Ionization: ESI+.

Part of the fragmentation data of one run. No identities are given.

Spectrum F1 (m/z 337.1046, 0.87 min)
    337.1077   100%
    245.1110   12%
    245.9968   9%
    335.1869   9%
    276.9939   7%
    161.0979   7%
    232.9793   7%
    235.1165   7%
    270.9138   6%
    289.0082   6%
    213.0089   5%
    310.9116   5%
    172.9878   3%

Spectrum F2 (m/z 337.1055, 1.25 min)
    337.1071   100%
    144.8920   10%
    182.1210   10%
    220.9857   9%
    225.1178   7%
    335.1788   7%
    141.0403   7%
    127.0636   7%
    277.1401   6%
    191.0266   6%
    293.0617   6%
    205.0377   5%

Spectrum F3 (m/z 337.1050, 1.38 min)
    232.8950   100%
    286.0777   94%
    132.0658   84%
    235.1245   84%
    218.0521   77%
    251.8460   77%
    289.1312   68%
    107.0480   65%
    335.1275   65%
    261.0391   61%
    214.0686   52%

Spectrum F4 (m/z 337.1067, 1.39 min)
    337.1068   100%
    164.0688   12%
    295.1685   8%
    158.9938   7%
    302.0428   7%
    179.1829   6%
    271.7237   5%
    300.1614   5%
    177.1611   5%
    237.1102   5%
    326.3763   4%
    163.0741   4%
    279.1009   4%
    335.2930   4%

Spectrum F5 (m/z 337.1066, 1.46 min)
    337.1040   100%
    239.0052   14%
    314.9648   11%
    240.9095   8%
    97.0619   8%
    314.9229   8%
    202.8873   7%
    203.9517   7%
    150.9530   6%
    262.9720   6%
    196.9901   6%
    205.9816   6%
    297.9204   5%
    226.9312   5%

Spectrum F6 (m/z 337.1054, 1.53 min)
    337.1056   100%
    273.1415   8%
    282.0314   8%
    248.1378   8%
    335.1826   7%
    136.0558   6%
    292.8766   5%
    278.9144   4%

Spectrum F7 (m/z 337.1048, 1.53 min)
    337.1034   100%
    268.0923   11%
    335.1592   11%
    143.0703   8%
    272.9812   7%
    252.0357   6%
    221.0078   6%
    335.2244   6%
    226.0981   4%
    277.1118   4%

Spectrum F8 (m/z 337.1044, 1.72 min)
    337.1067   100%
    266.9068   10%
    335.1567   10%
    263.1694   8%
    291.1605   8%
    307.1748   8%
    236.1398   7%
    201.0056   6%
    315.9206   6%
    269.8488   6%
    260.0408   6%
    281.0804   4%

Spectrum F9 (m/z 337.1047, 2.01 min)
    337.1051   100%
    277.1074   11%
    227.0907   11%
    256.9804   9%
    235.1087   9%
    212.0138   8%
    299.0744   8%
    91.0524   7%
    155.0102   6%
    253.0719   6%
    258.9388   6%
    248.9757   5%

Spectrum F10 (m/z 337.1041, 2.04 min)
    337.1072   100%
    198.2399   10%
    159.1267   9%
    315.1633   8%
    183.0322   7%
    219.1480   7%
    131.0688   6%
    278.0973   6%
    295.0437   6%
    181.0698   5%
    184.9840   5%
    255.1699   5%
    321.2216   5%
    239.8538   5%

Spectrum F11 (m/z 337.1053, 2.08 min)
    337.1065   100%
    335.1659   14%
    203.0889   10%
    113.0877   9%
    101.0601   7%
    158.0118   6%
    257.9312   6%
    233.9377   5%
    316.8624   5%
    258.0250   5%
    277.1314   4%
    228.9612   3%

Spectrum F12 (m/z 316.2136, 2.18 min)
    316.2147   100%
    102.0917   23%
    149.0584   5%
    103.0954   5%
    84.0782   4%
    81.0675   4%
    199.1770   3%
    129.1083   2%
    123.1182   2%
    150.0593   2%
    86.0945   2%
    91.0514   2%
    128.1169   2%
    168.0504   2%

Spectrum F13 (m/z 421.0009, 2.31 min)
    420.9998   100%
    419.0035   61%
    238.9878   14%
    240.9797   12%
    337.1138   10%
    221.0284   9%
    223.0200   9%
    186.1544   8%
    332.9424   8%
    85.0279   8%
    226.9946   8%
    326.9601   8%
    414.8347   7%
    419.1808   7%

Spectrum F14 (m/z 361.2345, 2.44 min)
    361.2357   100%
    158.0823   15%
    200.1379   12%
    228.1572   10%
    148.1013   9%
    202.1492   8%
    201.1235   8%
    240.1603   8%
    228.1294   7%
    247.1283   7%
    255.1685   6%
    204.1680   6%
    132.1015   6%
    230.1799   5%

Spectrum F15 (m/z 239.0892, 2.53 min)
    239.0879   100%
    181.0306   13%
    164.0787   12%
    120.0848   11%
    195.0186   9%
    146.0542   8%
    165.9837   7%

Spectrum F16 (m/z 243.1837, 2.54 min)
    243.1839   100%
    123.1191   37%
    102.0909   24%
    177.0456   14%
    223.0941   14%
    207.1486   12%
    226.1078   12%
    81.0689   12%
    84.0824   11%
    173.0211   10%
    193.1387   9%
    147.0366   9%
    103.0867   8%
    202.9737   8%

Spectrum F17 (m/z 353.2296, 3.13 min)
    353.2283   100%
    98.0723   14%
    293.0526   11%
    332.1304   10%
    131.9757   10%
    292.1355   10%
    256.2577   9%
    351.1606   9%
    297.2563   8%
    105.0671   8%
    293.1732   7%
    337.2448   7%
    126.0868   7%
    193.0847   7%

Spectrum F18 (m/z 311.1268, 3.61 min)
    311.1248   100%
    142.9382   47%
    149.0572   28%
    291.1383   11%
    183.1060   11%
    265.2109   10%
    249.1776   10%
    196.0627   9%
    165.1274   9%
    123.0804   8%
    144.9330   8%
    160.9471   8%
    269.0435   8%
    143.0788   7%

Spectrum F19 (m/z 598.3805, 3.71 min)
    430.1905   100%
    598.3823   50%
    350.2345   30%
    518.4285   22%
    332.2214   19%
    186.2257   12%
    198.2223   11%
    147.0127   11%
    432.1945   10%
    164.0393   9%
    311.1288   9%
    431.1907   7%
    165.0405   7%
    199.0933   7%

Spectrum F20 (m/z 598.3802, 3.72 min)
    430.1935   100%
    598.3853   49%
    350.2342   46%
    198.2213   27%
    332.2255   25%
    311.1324   21%
    302.2231   20%
    147.0107   19%
    254.2495   19%
    135.0086   18%
    432.1954   17%
    518.4077   15%
    164.0325   13%
    314.2171   13%

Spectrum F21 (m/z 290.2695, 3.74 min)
    290.2712   100%
    272.2609   13%
    198.2189   9%
    187.1131   3%
    201.0390   2%
    224.2317   2%
    142.0630   2%
    243.1564   2%
    271.8507   2%
    100.0720   1%
    184.2021   1%
    198.1835   1%

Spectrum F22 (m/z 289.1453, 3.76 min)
    202.0653   100%
    227.1798   91%
    235.1401   84%
    120.9545   81%
    181.0497   81%
    184.1721   78%
    85.1012   75%
    273.2985   72%
    287.1475   72%
    174.1031   62%
    133.0867   59%
    249.0199   59%
    199.2166   50%
    223.1606   41%

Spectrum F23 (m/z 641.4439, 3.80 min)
    357.2804   100%
    358.2852   23%
    339.2707   13%
    201.1639   10%
    133.1035   9%
    107.0826   7%
    321.2535   6%
    151.1125   6%
    95.0867   6%
    209.1476   5%
    195.1360   4%
    229.1842   4%
    135.1187   4%
    145.1007   4%

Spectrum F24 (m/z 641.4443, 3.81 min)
    357.2773   100%
    95.0870   17%
    145.1037   16%
    195.1353   14%
    161.1340   13%
    358.2826   12%
    201.1699   11%
    163.1523   10%
    339.1168   9%
    123.0781   8%
    216.1879   8%
    157.0947   7%
    276.2158   7%
    99.0617   7%

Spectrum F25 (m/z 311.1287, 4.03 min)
    311.1260   100%
    142.9381   24%
    121.0934   7%
    123.0812   6%
    131.9673   4%
    255.1649   4%
    232.1500   4%
    295.2393   4%
    111.0839   4%
    195.1759   3%
    107.0765   3%
    166.1151   3%
    293.2195   2%
    308.1923   2%

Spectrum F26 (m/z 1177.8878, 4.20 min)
    357.2801   100%
    785.5933   38%
    358.2847   29%
    786.5950   15%
    375.2911   11%
    339.2690   10%
    215.1799   5%
    261.1874   5%
    359.2873   4%
    787.5922   4%
    195.1401   4%
    340.2759   4%
    767.5816   3%
    376.2961   3%

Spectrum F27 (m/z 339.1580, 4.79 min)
    339.1596   100%
    142.9386   30%
    337.1043   12%
    337.2121   8%
    295.0311   5%
    213.1094   5%
    145.0848   4%
    193.0816   4%
    236.0051   4%
    293.1032   4%
    337.0497   3%
    144.9330   3%

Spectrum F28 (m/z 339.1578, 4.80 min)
    339.1577   100%
    142.9386   13%
    337.1068   13%
    81.0688   4%
    194.9605   4%
    144.9349   4%
    304.1147   4%
    294.2813   3%
    323.2051   3%
    277.1556   2%
    337.1580   2%
    337.2737   2%

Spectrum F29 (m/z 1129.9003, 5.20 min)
    359.2954   100%
    360.2950   21%
    195.1371   13%
    753.6028   9%
    149.1352   9%
    163.1461   9%
    735.5983   8%
    341.2833   8%
    177.1633   7%
    323.2778   7%
    135.1167   7%
    169.1235   7%
    361.3039   6%
    121.0998   5%

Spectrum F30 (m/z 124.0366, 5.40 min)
    124.0380   100%
    109.0290   15%
    115.0591   12%
    112.0430   11%

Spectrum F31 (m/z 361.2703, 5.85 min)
    361.2682   100%
    275.9530   11%
    165.0526   9%
    199.1022   9%
    256.8104   8%
    343.2650   7%
    200.8004   6%

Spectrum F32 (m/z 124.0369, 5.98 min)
    124.0348   100%
    116.9729   9%

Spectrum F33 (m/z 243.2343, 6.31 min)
    243.2352   100%
    223.2111   11%
    95.0858   10%
    208.2179   10%
    159.1364   10%
    144.0411   10%
    89.0607   9%
    219.0666   9%
    129.0743   9%
    153.1564   9%
    97.1045   8%
    153.1298   8%
    199.1637   8%
    206.1930   8%

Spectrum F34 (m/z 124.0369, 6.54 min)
    124.0384   100%
    83.0619   35%
    95.0849   28%
    113.9638   20%

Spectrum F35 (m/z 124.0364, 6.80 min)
    124.0359   100%
    107.0600   10%

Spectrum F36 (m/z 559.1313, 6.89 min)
    559.1342   100%
    226.0511   11%
    358.0668   8%
    253.1109   7%
    163.0672   6%
    285.0353   6%
    286.0318   6%
    321.0367   6%
    557.3072   6%
    283.0321   5%
    299.0521   5%
    374.0923   5%
    83.0867   4%
    95.0847   4%

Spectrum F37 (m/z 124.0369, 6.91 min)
    124.0357   100%
    83.0605   30%

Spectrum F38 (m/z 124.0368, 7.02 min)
    124.0865   100%
    124.0406   17%
    123.0835   7%

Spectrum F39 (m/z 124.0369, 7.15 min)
    124.0349   100%
    96.0645   27%

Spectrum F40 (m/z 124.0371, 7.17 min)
    124.0852   100%
    124.0367   73%
    123.0779   16%
    124.3897   6%

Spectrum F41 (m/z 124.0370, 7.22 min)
    124.0383   100%
    108.0456   11%

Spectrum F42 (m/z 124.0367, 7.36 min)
    124.0368   100%
    113.9713   17%

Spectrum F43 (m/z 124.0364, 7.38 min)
    124.0390   100%
    100.0052   36%
    115.9668   21%

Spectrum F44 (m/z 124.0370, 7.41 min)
    124.0847   100%
    124.0339   28%
    123.0952   14%

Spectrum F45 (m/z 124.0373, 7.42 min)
    124.0866   100%
    123.0921   24%
    124.0377   22%

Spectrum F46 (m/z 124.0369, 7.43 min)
    124.0861   100%
    124.0386   40%
    123.0504   11%
    123.0791   6%

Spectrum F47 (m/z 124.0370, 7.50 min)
    124.0368   100%
    83.0586   19%

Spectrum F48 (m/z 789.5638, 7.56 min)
    789.5698   100%
    415.2846   30%
    397.2722   24%
    732.5665   10%
    358.2907   9%
    387.0563   9%
    730.5183   8%
    181.1019   8%
    433.2939   8%
    493.2641   8%
    339.1302   7%
    400.1707   7%
    602.5320   7%
    193.1226   7%

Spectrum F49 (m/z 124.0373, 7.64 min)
    124.0379   100%
    82.0598   11%

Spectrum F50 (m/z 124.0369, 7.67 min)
    124.0363   100%
    97.0086   26%

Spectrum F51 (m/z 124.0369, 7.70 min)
    124.0348   100%
    107.0535   27%

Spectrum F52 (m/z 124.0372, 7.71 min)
    124.0876   100%
    124.0366   41%
    123.0887   11%
    123.0449   5%

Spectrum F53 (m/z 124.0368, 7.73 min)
    124.0874   100%
    124.0366   26%
    123.0946   13%
    123.0681   7%

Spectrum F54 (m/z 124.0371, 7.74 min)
    124.0382   100%
    84.0572   13%
    83.0599   8%

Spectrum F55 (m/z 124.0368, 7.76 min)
    124.0391   100%
    83.0604   42%

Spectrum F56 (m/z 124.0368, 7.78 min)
    124.0387   100%
    83.0535   60%

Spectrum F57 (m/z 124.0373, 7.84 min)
    124.0361   100%
    83.0599   14%

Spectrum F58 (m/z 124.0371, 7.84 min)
    124.0881   100%
    124.0395   23%
    123.0850   11%
    123.0602   7%

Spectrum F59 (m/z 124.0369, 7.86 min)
    124.0384   100%
    115.9657   13%
    83.0582   11%
    101.9475   8%

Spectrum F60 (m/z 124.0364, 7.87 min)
    124.0368   100%
    83.0561   24%
